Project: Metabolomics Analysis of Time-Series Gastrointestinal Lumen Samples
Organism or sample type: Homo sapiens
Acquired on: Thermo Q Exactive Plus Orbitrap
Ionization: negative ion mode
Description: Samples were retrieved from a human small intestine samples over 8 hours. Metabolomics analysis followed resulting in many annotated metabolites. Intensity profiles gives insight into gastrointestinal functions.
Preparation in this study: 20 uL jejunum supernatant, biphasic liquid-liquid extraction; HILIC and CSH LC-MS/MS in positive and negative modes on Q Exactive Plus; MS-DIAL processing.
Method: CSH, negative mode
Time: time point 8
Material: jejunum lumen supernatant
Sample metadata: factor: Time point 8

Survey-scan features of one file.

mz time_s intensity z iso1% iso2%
757.6546 227 1.1e6 1 51 19
715.6078 227 1.1e6 1 40 -
375.3071 227 4.7e5 - - -
469.2823 227 1.7e5 - - -
312.8132 227 5.1e5 - - -
486.2613 227 4.9e5 - - -
395.2759 227 3.8e5 - - -
304.2108 228 3.1e5 - - -
213.1336 229 1.5e5 - - -
421.3076 229 3.4e5 - - -
148.1116 229 1.4e5 - - -
445.3518 229 8.3e5 1 32 -
213.0174 229 1.4e5 - - -
433.2972 230 1.7e5 - - -
483.3262 230 1.7e5 - - -
621.4355 230 6.5e5 1 44 -
482.3314 230 1.3e5 - - -
212.1341 231 6.8e5 - - -
210.9302 231 4.6e5 - - -
607.4196 231 1.4e5 - - -
234.9196 231 3.2e5 - - -
213.0211 231 1.4e5 - - -
291.0064 232 1.6e5 - - -
359.1521 232 1.5e5 - - -
298.1289 232 2.9e5 - - -
232.9781 232 2.3e5 - - -
316.1030 232 2.2e5 - - -
176.9478 233 1.1e6 - - -
293.1748 233 7.6e5 1 21 -
433.3337 233 7.3e5 1 25 -
156.9415 233 4.9e5 - - -
409.2773 233 4.1e5 - - -
379.2305 233 3.3e5 - - -
143.1061 233 2.9e5 - - -
353.2151 233 2.5e5 - - -
155.9454 233 2.3e5 - - -
166.0313 233 2.2e5 - - -
156.9958 233 1.8e5 - - -
218.9949 233 1.7e5 - - -
178.9440 233 1.5e5 - - -
175.9517 233 1.4e5 - - -
197.0473 233 1.4e5 - - -
353.3411 233 1.3e5 - - -
264.0155 233 1.2e5 - - -
212.0151 233 1.3e6 - - -
358.1499 233 5.9e5 - - -
419.3177 233 3.9e5 1 32 -
137.0259 233 1.8e5 - - -
344.1342 233 1.7e5 - - -
118.0282 233 1.7e5 - - -
159.1011 233 1.4e5 - - -
236.9702 233 1.3e5 - - -
672.4133 233 1.3e5 - - -
609.3907 234 1.1e6 1 37 34
491.3576 234 9.4e5 1 34 -
208.9335 234 8.8e5 - - -
126.9996 234 8.4e5 - - -
449.3108 234 5.8e5 1 31 -
286.9108 234 5.5e5 - - -
633.4354 234 3.5e5 1 58 -
403.3051 234 2.2e5 - - -
171.1376 234 1.5e5 - - -
256.0819 234 1.4e5 - - -
230.0478 234 1.4e5 - - -
332.2694 234 1.3e5 - - -
778.5127 234 1.1e6 1 45 15
232.9234 234 1.1e6 - - -
215.0033 234 3.2e5 - - -
173.9560 234 3.1e5 - - -
311.1675 234 2.3e5 - - -
262.0199 234 2.0e5 - - -
288.9076 235 3.0e5 - - -
740.5222 235 6.4e5 1 50 -
212.0512 235 2.2e5 - - -
213.1349 235 1.4e5 - - -
292.9449 236 1.4e5 - - -
212.0198 236 1.2e6 - - -
310.9010 236 2.1e5 - - -
253.2163 236 1.2e5 - - -
212.1263 237 5.9e5 - - -
233.9229 237 2.0e5 - - -
116.9708 238 1.8e5 - - -
913.5819 238 7.3e5 1 62 -
796.5234 238 3.1e5 - - -
445.2199 239 2.5e5 - - -
212.0959 239 2.7e5 - - -
915.5962 240 1.1e6 1 67 23
951.5734 240 1.0e6 1 68 36
292.8904 240 2.5e5 - - -
771.5167 240 1.9e5 1 59 -
978.5923 240 1.4e5 - - -
746.5381 242 1.2e6 1 52 14
745.5011 242 1.9e5 1 47 -
212.1334 242 1.0e6 - - -
135.0342 242 2.3e5 - - -
461.3623 242 1.6e5 - - -
254.9599 243 2.5e5 - - -
409.3671 243 2.5e5 1 15 -
442.3965 243 1.5e5 - - -
298.1289 243 1.4e5 - - -
575.4299 243 4.1e5 - - -
507.3729 243 2.1e5 - - -
450.3131 243 1.7e5 - - -
491.3576 243 6.9e5 1 36 -
638.4256 243 4.3e5 1 53 -
857.5164 243 3.4e5 1 52 -
386.3416 243 2.6e5 - - -
445.3525 243 1.7e5 - - -
212.0482 243 1.6e5 - - -
441.2791 243 1.4e5 - - -
370.2427 244 1.6e5 - - -
649.4300 244 1.5e5 - - -
394.2615 244 1.5e5 - - -
218.0052 244 1.4e5 - - -
202.9860 244 2.1e5 - - -
576.4332 244 1.6e5 - - -
135.0341 245 2.2e5 - - -
212.0998 245 2.0e5 - - -
299.0050 245 1.5e5 - - -
421.2976 245 5.8e5 1 23 75
393.2955 245 2.0e5 - - -
499.2749 245 2.0e5 - - -
213.1326 245 1.6e5 - - -
214.0800 246 8.3e5 1 13 -
407.3128 246 7.0e5 1 29 -
383.2685 246 2.0e5 - - -
690.5061 246 2.1e5 - - -
211.2263 246 2.4e5 - - -
344.9291 246 1.3e5 - - -
833.5170 247 2.9e5 1 55 -
716.5220 247 1.6e5 - - -
226.0896 247 1.2e5 - - -
571.3573 247 1.3e5 - - -
135.0342 248 2.6e5 - - -
425.3624 248 1.9e5 - - -
883.5315 248 1.6e5 1 61 -
116.9708 248 1.7e5 - - -
212.1334 248 1.0e6 - - -
212.1032 248 1.3e5 - - -
213.0888 249 1.7e5 - - -
288.9076 249 3.1e5 - - -
137.0259 250 1.8e5 - - -
374.8932 250 1.5e5 - - -
716.5221 250 5.5e5 1 53 -
683.4639 250 1.3e5 - - -
335.0762 251 1.3e5 - - -
276.9419 251 1.3e5 - - -
696.5557 251 2.4e5 - - -
373.0091 251 1.3e5 - - -
733.5482 252 2.3e5 - - -
447.2166 252 1.4e5 - - -
137.0259 253 1.7e5 - - -
445.2200 253 2.9e5 - - -
297.9964 253 1.6e5 - - -
828.5605 254 5.9e5 1 45 -
118.0282 254 1.8e5 - - -
742.5375 254 2.4e5 1 52 -
613.4222 254 2.0e5 1 24 -
370.2424 254 1.3e5 - - -
859.5314 255 1.4e5 - - -
213.1347 255 1.5e5 - - -
212.1263 256 5.1e5 - - -
213.0888 256 1.9e5 - - -
213.0215 256 1.3e5 - - -
135.0340 256 2.1e5 - - -
212.0142 257 1.1e6 - - -
648.3686 258 1.3e5 - - -
481.3288 258 1.2e6 1 31 39
212.1337 258 8.9e5 - - -
126.9996 258 8.5e5 - - -
439.2821 258 5.6e5 1 34 47
199.1692 258 5.3e5 - - -
501.3781 258 3.6e5 - - -
409.3095 258 2.5e5 - - -
418.9114 258 1.3e5 - - -
409.2432 258 1.2e5 - - -
449.3109 258 9.6e5 1 27 -
139.0054 258 5.2e5 - - -
559.4002 258 4.8e5 1 34 -
545.3850 258 4.5e5 1 23 -
507.3714 258 2.8e5 - - -
445.3524 258 2.5e5 1 40 -
212.0481 258 1.7e5 - - -
137.0259 258 1.7e5 - - -
370.2427 258 1.7e5 - - -
403.3052 258 1.4e5 - - -
325.1831 259 2.7e5 - - -
393.2831 259 2.4e5 - - -
419.3184 259 2.1e5 - - -
298.1290 259 2.0e5 - - -
465.3234 259 1.9e5 - - -
305.0222 259 1.5e5 - - -
344.1343 259 1.5e5 - - -
213.0185 259 1.3e5 - - -
220.0189 259 1.6e5 - - -
508.3476 259 1.4e5 - - -
336.9629 260 1.4e5 - - -
773.5322 260 2.3e5 1 45 -
212.0195 261 1.2e6 - - -
135.0343 261 2.3e5 - - -
